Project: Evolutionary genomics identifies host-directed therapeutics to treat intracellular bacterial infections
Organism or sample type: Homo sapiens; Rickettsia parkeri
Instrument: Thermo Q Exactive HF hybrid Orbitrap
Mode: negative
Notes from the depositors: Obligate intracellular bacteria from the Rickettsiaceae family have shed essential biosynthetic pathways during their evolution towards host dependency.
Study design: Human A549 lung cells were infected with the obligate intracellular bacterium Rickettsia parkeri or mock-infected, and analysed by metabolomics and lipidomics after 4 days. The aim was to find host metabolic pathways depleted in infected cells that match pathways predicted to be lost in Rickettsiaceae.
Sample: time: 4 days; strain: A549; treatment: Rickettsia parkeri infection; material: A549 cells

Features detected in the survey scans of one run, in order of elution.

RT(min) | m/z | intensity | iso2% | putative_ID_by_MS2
7.89 | 862.657 | 7.6e6 | 40 |
7.89 | 968.704 | 3.3e6 | 19 |
7.89 | 874.692 | 3.1e6 | - |
7.95 | 681.569 | 2.1e6 | - |
7.96 | 725.606 | 7.7e6 | 14 |
7.96 | 698.587 | 2.7e6 | 34 |
7.98 | 451.452 | 4.3e6 | 7 |
7.99 | 722.632 | 3.4e6 | 13 |
7.99 | 730.648 | 1.8e6 | - |
8.00 | 709.611 | 4.4e7 | 12 |
8.00 | 682.593 | 1.1e7 | - |
8.00 | 896.722 | 4.0e6 | 17 |
8.02 | 826.635 | 9.3e6 | 15 | PE 42:2, C47H90NO8P [M-H]-
8.02 | 861.709 | 2.8e6 | 20 | SM 42:0;O2, C47H97N2O6P [M+HCOO]-
8.02 | 706.637 | 3.5e7 | 13 | C44H84NO5-
8.02 | 692.621 | 2.1e7 | 15 | C43H82NO5-
8.02 | 689.621 | 9.3e6 | - |
8.02 | 800.619 | 6.9e6 | 18 | PE 40:1, C45H88NO8P [M-H]-
8.02 | 646.615 | 4.3e6 | 13 | C42H80NO3-
8.02 | 875.724 | 4.0e6 | 19 |
8.02 | 707.588 | 1.9e6 | - |
8.02 | 876.650 | 1.8e6 | 23 |
8.04 | 797.384 | 1.3e7 | 11 |
8.04 | 794.410 | 4.4e6 | 9 |
8.05 | 870.706 | 3.1e7 | 16 |
8.05 | 683.596 | 1.5e7 | 14 |
8.05 | 856.690 | 1.2e7 | 19 | C49H94NO10-
8.05 | 680.621 | 9.8e6 | 12 | C42H82NO5-
8.05 | 873.678 | 8.8e6 | 14 |
8.05 | 850.634 | 6.5e6 | 27 | PE 44:4, C49H90NO8P [M-H]-
8.05 | 666.605 | 5.5e6 | 14 |
8.05 | 846.661 | 4.1e6 | 39 |
8.05 | 810.682 | 3.0e6 | 17 |
8.05 | 853.691 | 2.5e6 | 19 |
8.05 | 663.607 | 2.3e6 | - |
8.05 | 952.708 | 2.3e6 | - |
8.05 | 656.577 | 2.4e6 | 39 |
8.05 | 691.647 | 1.7e6 | - |
8.06 | 650.610 | 2.4e6 | 13 | C41H81NO4 [M-H]-
8.07 | 713.606 | 5.1e6 | - |
8.07 | 676.626 | 2.7e6 | 14 |
8.07 | 690.642 | 3.3e6 | - |
8.11 | 735.627 | 4.1e6 | 14 |
8.11 | 732.654 | 1.9e6 | - |
8.12 | 887.727 | 4.2e6 | 18 |
8.13 | 873.713 | 2.8e6 | - |
8.18 | 748.404 | 1.3e7 | 10 |
8.19 | 900.716 | 3.8e6 | 17 | C49H95NO9 [M+CH3COO]-
8.23 | 888.708 | 2.2e6 | 14 | C50H99NO9P-
8.29 | 709.612 | 1.1e7 | - |
8.29 | 692.621 | 2.2e6 | - |
8.30 | 682.593 | 2.3e6 | - |
8.30 | 810.640 | 1.7e6 | 20 |
8.30 | 706.637 | 4.2e6 | - |
8.30 | 784.624 | 4.1e6 | - | C45H88NO7P [M-H]-
8.32 | 1343.903 | 5.8e6 | 37 |
8.32 | 723.628 | 3.1e6 | - |
8.35 | 884.722 | 1.9e6 | 19 |
8.35 | 753.638 | 1.8e6 | - |
8.36 | 702.601 | 3.4e6 | 11 |
8.36 | 824.610 | 2.0e6 | - |
8.36 | 727.622 | 2.9e7 | 13 |
8.36 | 697.612 | 8.5e6 | - |
8.36 | 701.606 | 4.9e6 | - |
8.36 | 670.593 | 1.8e6 | - |
8.37 | 724.648 | 1.4e7 | 15 | C42H83NO4 [M+CH3COO]-
8.37 | 664.626 | 8.5e6 | 13 | C42H82NO4-
8.37 | 710.632 | 7.7e6 | 15 | C43H84NO6-
8.37 | 694.637 | 4.7e6 | 14 |
8.37 | 930.719 | 2.9e6 | 18 | PC 42:1, C50H98NO8P [M+CH3COO]-
8.37 | 916.702 | 2.2e6 | - | PC 42:1, C50H98NO8P [M+HCOO]-
8.38 | 680.621 | 2.9e6 | 18 | C42H82NO5-
8.39 | 700.603 | 9.4e6 | - | C42H83ClNO4-
8.39 | 698.615 | 3.6e6 | - |
8.39 | 748.658 | 2.8e6 | - |
8.40 | 1369.918 | 4.2e6 | 38 |
8.43 | 956.734 | 4.8e6 | 19 | PC 44:2, C52H100NO8P [M+CH3COO]-
8.43 | 901.741 | 4.5e6 | 19 |
8.43 | 942.719 | 3.2e6 | 22 | PC 44:2, C52H100NO8P [M+HCOO]-
8.43 | 887.726 | 3.0e6 | 19 |
8.47 | 723.628 | 1.9e6 | 12 |
8.49 | 914.733 | 3.2e6 | 12 | C50H97NO9 [M+CH3COO]-
8.50 | 917.706 | 2.8e6 | 16 |
8.53 | 1395.934 | 2.5e6 | 44 |
8.58 | 854.666 | 3.7e6 | 17 | PE 44:2, C49H94NO8P [M-H]-
8.61 | 737.643 | 1.0e7 | 14 |
8.62 | 710.624 | 2.9e6 | - |
8.63 | 828.651 | 8.8e6 | 16 | PE 42:1, C47H92NO8P [M-H]-
8.64 | 825.416 | 6.8e6 | 13 |
8.64 | 734.669 | 6.3e6 | 13 | C46H88NO5-
8.64 | 720.652 | 4.0e6 | 17 |
8.64 | 666.642 | 2.0e6 | 13 |
8.65 | 898.737 | 2.5e6 | 17 | C52H100NO10-
8.65 | 732.664 | 1.8e6 | - |
8.66 | 711.627 | 4.1e7 | 13 |
8.66 | 649.633 | 2.2e6 | 7 |
8.66 | 822.441 | 1.8e6 | 14 |
8.67 | 684.608 | 1.2e7 | 37 |
8.68 | 708.653 | 4.1e7 | 12 | C44H86NO5-
8.68 | 694.637 | 2.5e7 | 14 | C43H84NO5-
